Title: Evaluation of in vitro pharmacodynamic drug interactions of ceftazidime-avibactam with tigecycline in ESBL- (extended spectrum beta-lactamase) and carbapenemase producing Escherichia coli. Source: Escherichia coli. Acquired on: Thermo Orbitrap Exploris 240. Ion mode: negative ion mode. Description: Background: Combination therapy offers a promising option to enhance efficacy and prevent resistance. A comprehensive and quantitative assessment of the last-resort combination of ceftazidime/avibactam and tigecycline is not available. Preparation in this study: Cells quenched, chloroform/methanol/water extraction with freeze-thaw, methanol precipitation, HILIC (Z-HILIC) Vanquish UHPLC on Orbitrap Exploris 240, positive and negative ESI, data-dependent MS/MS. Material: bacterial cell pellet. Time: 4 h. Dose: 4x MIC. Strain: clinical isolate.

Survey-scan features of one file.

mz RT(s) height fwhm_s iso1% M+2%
145.0521 168 2.3e5 3 - -
107.0445 168 1.8e5 5 - -
132.0569 168 1.8e5 4 - -
232.9298 168 1.4e5 10 - -
120.0568 168 1.3e5 7 - -
130.0412 168 1.2e5 7 - -
157.0522 168 1.1e5 8 - -
118.0412 168 1.1e5 7 - -
163.0627 168 9.7e4 7 - -
159.0679 168 9.3e4 5 - -
133.0521 168 8.8e4 8 - -
148.0518 168 8.4e4 5 - -
105.0459 168 8.1e4 2 - -
147.0678 168 8.1e4 6 - -
192.9900 169 1.7e5 11 - -
171.0081 169 1.7e5 11 - -
375.0553 169 7.0e4 10 - -
220.0089 169 4.1e5 12 - -
299.1151 169 6.9e4 7 - -
92.0255 170 1.7e5 4 - -
66.0098 170 1.3e5 3 - -
65.9986 170 9.4e4 8 - -
90.0098 170 9.1e4 3 - -
377.2048 170 8.3e4 9 20 -
131.0365 170 8.0e4 5 - -
119.9471 170 7.4e4 56 - -
314.2088 171 2.3e5 9 18 -
106.0412 172 1.8e6 3 - -
115.0038 172 2.0e5 14 - -
171.0679 172 9.7e4 7 - -
61.0182 173 2.0e6 3 - -
136.8633 174 1.8e5 5 - -
110.9759 174 3.0e5 6 - -
101.0245 174 1.1e5 13 - -
158.9393 174 9.2e4 162 - -
167.8369 176 3.4e5 5 - -
190.0373 177 1.8e5 16 - -
172.8302 177 8.9e4 11 10 22
251.0788 178 1.2e5 9 10 -
172.0981 178 6.9e4 9 - -
155.0019 179 4.4e5 10 - -
167.8369 179 3.8e5 6 - -
170.8334 179 1.8e5 13 - -
136.8633 179 1.3e5 4 - -
194.9060 180 2.0e5 15 - -
230.1592 180 7.5e4 15 - -
106.0412 181 1.4e6 3 - -
73.0296 181 9.7e5 8 - -
168.8365 181 1.0e5 14 - -
149.0280 182 9.2e4 18 14 22
229.1559 183 6.7e5 14 - -
180.9238 183 1.4e5 45 - -
136.8634 183 1.3e5 4 - -
169.8338 184 3.5e5 15 - -
171.8320 184 1.3e5 15 - -
61.0181 185 2.0e6 11 - -
125.0470 186 1.1e5 8 - -
61.0182 186 2.0e6 3 - -
356.1721 186 3.5e5 35 - -
107.0364 188 1.4e5 4 - -
107.0445 188 1.1e5 4 - -
133.0521 188 9.1e4 4 - -
61.0182 188 2.1e6 4 - -
73.0296 188 9.8e5 7 - -
145.0522 188 1.3e5 4 - -
304.1152 188 1.3e5 10 17 -
132.0569 188 1.0e5 6 - -
61.9874 188 8.7e4 5 - -
61.9951 188 7.1e4 4 - -
244.8973 189 1.7e6 5 - -
198.9045 189 2.2e5 6 - -
136.8633 189 1.4e5 5 - -
197.8524 189 1.2e5 9 - -
357.1754 189 7.2e4 30 - -
219.8754 189 6.9e4 8 - -
243.8995 189 7.6e5 7 - -
245.8949 189 3.0e5 6 - -
223.8728 189 2.1e5 6 - -
161.9138 189 1.7e5 7 - -
417.8733 189 1.2e5 6 - -
231.9437 189 1.0e5 6 - -
162.9401 189 9.9e4 7 - -
159.8870 189 9.4e4 7 - -
248.8938 189 9.4e4 4 - -
225.9268 189 7.8e4 6 - -
221.8748 190 3.6e5 6 - -
217.8784 190 2.1e5 8 - -
195.8554 190 1.1e5 9 - -
433.8471 190 8.5e4 6 - -
171.8856 190 6.9e4 8 - -
196.8532 191 1.4e5 11 - -
330.2038 191 9.6e4 31 - -
194.8559 192 2.1e5 11 - -
136.8634 192 1.3e5 2 - -
61.0182 194 2.0e6 2 - -
155.0020 194 4.5e5 9 - -
107.0365 194 1.4e5 2 - -
136.8634 194 1.3e5 6 - -
107.0446 194 1.1e5 2 - -
153.0195 195 1.0e5 19 - -
